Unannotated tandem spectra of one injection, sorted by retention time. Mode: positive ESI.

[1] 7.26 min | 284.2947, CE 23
    284.2945  999

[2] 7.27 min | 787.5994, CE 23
    184.0733  999
    787.5953  235
    647.5012  64
    745.4763  55

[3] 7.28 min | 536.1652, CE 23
    520.5067  999
    506.1064  619
    300.0622  563
    418.0353  420
    302.0601  415
    301.0601  365
    299.0624  365
    521.5116  338
    282.2796  299
    300.3098  251
    281.0513  212
    115.9664  182
    119.1040  176
    149.0444  174
    155.0936  172

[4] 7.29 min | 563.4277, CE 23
    563.4271  999
    397.3301  5

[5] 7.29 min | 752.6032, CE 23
    184.0732  999
    752.6002  287
    185.0770  131

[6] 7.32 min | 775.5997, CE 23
    184.0733  999
    775.5948  268
    591.5337  55
    716.5164  35

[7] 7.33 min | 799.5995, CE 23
    184.0733  999
    799.5985  203
    659.5004  72
    757.4768  65

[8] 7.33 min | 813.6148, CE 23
    184.0732  999
    207.9981  349
    813.6195  196
    606.5529  75
    628.5354  59
    629.5490  39
    726.5102  33
    209.0017  30

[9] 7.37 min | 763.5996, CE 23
    184.0731  999
    763.5996  222

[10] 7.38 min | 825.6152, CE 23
    184.0731  999
    825.6147  250

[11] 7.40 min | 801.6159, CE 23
    184.0732  999
    801.6138  270

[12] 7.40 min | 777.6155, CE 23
    184.0732  999
    777.6130  246
    636.5032  149
    637.5174  111
    734.4803  107
    164.0084  52
    592.5374  43

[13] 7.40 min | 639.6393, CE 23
    228.9646  999
    97.1016  411
    425.8487  395
    635.8544  385
    198.8811  364
    233.7407  363

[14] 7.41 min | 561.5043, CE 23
    561.5040  999
    560.5002  14

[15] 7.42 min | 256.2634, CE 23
    256.2633  999

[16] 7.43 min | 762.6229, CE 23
    762.6229  999
    184.0732  40
    498.3786  39
    100.1120  18
    500.3936  13
    577.5173  12
    719.4352  8
    482.3839  6
    385.2735  6
    185.0768  5

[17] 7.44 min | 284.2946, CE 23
    284.2945  999

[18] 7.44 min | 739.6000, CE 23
    184.0732  999
    739.6009  239
    164.0084  84
    697.4771  79
    599.5004  62

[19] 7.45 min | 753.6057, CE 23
    613.5181  999
    184.0733  330
    327.2892  151
    695.4589  121
    571.4688  99
    185.0769  84
    695.5189  83
    186.0776  61
    614.5215  50
    86.0965  31

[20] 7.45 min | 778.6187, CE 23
    184.0732  999
    778.6176  275
    185.0769  124
    637.5179  67

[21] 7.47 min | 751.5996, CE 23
    184.0732  999
    751.5991  227

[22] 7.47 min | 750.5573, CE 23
    361.2735  999
    184.0732  923
    387.2892  469
    390.2764  346
    88.1120  280
    609.5230  104
    364.2614  101
    203.1794  67
    663.4529  47
    269.2261  45

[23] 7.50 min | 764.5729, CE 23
    184.0731  999

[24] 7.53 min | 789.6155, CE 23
    184.0732  999
    789.6111  262
    605.5490  99

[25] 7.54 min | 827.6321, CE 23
    184.0731  999
    827.6288  230

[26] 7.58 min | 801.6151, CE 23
    184.0733  999
    801.6151  241

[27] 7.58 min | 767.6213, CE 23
    627.5334  999
    184.0732  390
    341.3048  141
    709.4738  52
    185.0767  44
    628.5370  31

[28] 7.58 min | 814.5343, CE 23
    814.5298  999
    673.5154  616
    771.4919  571
    184.0733  459
    629.5491  245
    164.0083  179
    755.4889  87
    651.5330  66
    207.9982  56
    120.9660  39
    185.0769  39
    691.5253  36
    674.5194  33
    756.5458  31
    772.4963  21
    631.5053  20
    86.0966  19
    487.2212  19

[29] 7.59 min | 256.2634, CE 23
    256.2632  999

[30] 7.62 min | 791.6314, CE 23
    184.0732  999
    791.6291  213
    650.5188  194
    748.4955  152
    606.5528  95
    164.0083  79
    651.5321  48

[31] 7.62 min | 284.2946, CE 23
    284.2944  999

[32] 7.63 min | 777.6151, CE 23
    184.0732  999
    777.6134  230

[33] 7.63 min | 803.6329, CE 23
    184.0731  999
    803.6298  236
    185.0768  35

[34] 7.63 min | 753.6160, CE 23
    184.0732  999
    753.6147  383

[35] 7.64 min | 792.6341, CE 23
    184.0732  999
    651.5318  186
    185.0769  81

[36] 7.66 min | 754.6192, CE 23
    184.0732  999
    754.6185  368
    164.0083  344
    711.4925  330
    613.5157  265
    185.0770  136
    591.5343  92
    120.9661  43
    712.4952  32

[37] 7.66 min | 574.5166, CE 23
    574.5162  999

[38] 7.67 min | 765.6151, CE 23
    184.0732  999
    765.6245  313

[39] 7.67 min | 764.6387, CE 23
    764.6386  999
    184.0733  295
    500.3943  45
    623.5389  44
    185.0767  11
    482.3837  9

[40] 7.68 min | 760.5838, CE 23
    184.0732  999
    760.5837  243

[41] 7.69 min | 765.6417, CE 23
    184.0732  999
    765.6321  404

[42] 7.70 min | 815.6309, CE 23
    184.0732  999
    815.6306  248

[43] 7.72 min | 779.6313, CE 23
    184.0732  999
    779.6300  273

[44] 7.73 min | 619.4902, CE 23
    619.4896  999

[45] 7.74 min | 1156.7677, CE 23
    1156.7682  999
    994.7106  6

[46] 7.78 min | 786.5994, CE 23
    184.0732  999
    786.5997  243

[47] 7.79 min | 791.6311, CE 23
    184.0732  999
    791.6320  230
    606.5533  66

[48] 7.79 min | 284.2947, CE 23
    284.2944  999

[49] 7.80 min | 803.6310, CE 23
    184.0732  999
    803.6287  280

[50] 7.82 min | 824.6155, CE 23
    184.0732  999
    766.5409  517
    642.5468  395
    185.0768  83
    146.9818  41

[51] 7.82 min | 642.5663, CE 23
    642.5572  999
    191.1071  413
    228.9631  383
    102.1278  324
    135.0806  285
    247.9544  237
    354.7544  220
    136.9973  219
    624.5596  209
    74.0604  204
    161.0699  197
    152.1559  190
    299.3369  189
    436.3730  188
    119.0672  178

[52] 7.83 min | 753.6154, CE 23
    184.0732  999
    753.6151  260

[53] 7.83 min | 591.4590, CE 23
    591.4584  999

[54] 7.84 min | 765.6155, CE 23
    184.0733  999
    765.6199  283

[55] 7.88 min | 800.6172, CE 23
    184.0732  999
    800.6150  273
    185.0769  44
    742.5392  36

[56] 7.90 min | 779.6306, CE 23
    184.0732  999
    779.6306  261

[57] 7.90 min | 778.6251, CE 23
    184.0731  999
    778.6226  105

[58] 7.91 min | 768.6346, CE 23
    184.0732  999
    768.6326  329
    164.0083  279
    725.5080  278
    627.5312  229
    185.0769  99
    605.5496  82
    120.9661  32

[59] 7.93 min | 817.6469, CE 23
    184.0733  999
    817.6541  216
    758.5136  78

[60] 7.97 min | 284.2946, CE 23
    284.2944  999

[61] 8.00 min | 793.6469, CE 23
    184.0732  999
    793.6473  243

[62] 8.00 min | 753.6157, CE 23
    184.0733  999
    753.6151  254
    362.2772  38
    361.2735  30

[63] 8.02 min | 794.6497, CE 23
    184.0733  999
    794.6466  148
    185.0770  89
    653.5464  35
    751.5239  32
    164.0085  31

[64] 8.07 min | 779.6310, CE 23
    184.0732  999
    779.6306  241

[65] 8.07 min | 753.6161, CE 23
    391.3206  999
    184.0733  648
    363.2892  256
    364.2610  219
    185.0768  91
    392.2924  77
    695.5073  70
    377.3054  64
    613.5643  38
    365.3046  38

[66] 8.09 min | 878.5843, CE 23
    810.5966  999
    751.5226  298
    627.5311  59
    811.5994  45

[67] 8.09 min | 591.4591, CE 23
    591.4580  999
    228.9706  5

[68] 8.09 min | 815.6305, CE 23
    184.0732  999
    815.6301  639
    756.5551  257
    632.5628  136
    185.0769  116
    146.9818  49
    86.0964  35

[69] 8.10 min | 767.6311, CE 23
    184.0731  999
    767.6310  273

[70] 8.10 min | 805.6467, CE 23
    184.0731  999
    805.6451  244

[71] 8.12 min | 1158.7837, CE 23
    1158.7838  999

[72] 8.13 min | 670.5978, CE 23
    102.1278  999
    228.9648  728
    670.5898  560
    579.4454  337
    559.3345  336
    216.8288  335
    132.1555  319

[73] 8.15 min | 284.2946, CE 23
    284.2945  999

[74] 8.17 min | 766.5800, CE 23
    102.1277  999
    184.0733  493
    665.4593  257
    103.1310  254
    264.2685  244
    609.3971  124
    586.5913  103
    664.4566  81
    608.3943  64
    85.1012  50
    604.6027  47
    766.5782  46
    185.0774  34
    588.6071  33
    278.2840  32

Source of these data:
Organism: Homo sapiens
MS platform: Thermo Orbitrap Exploris 240
This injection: material: cultured fibroblast cells; time: 24 hours post infection; strain: HFF-hTERT fibroblasts; treatment: HCMV infection (TB40/E-GFP); chromatography: Reversed phase; Phenomenex Kinetex C18 (100 x 2.1mm,2.6um)
Study: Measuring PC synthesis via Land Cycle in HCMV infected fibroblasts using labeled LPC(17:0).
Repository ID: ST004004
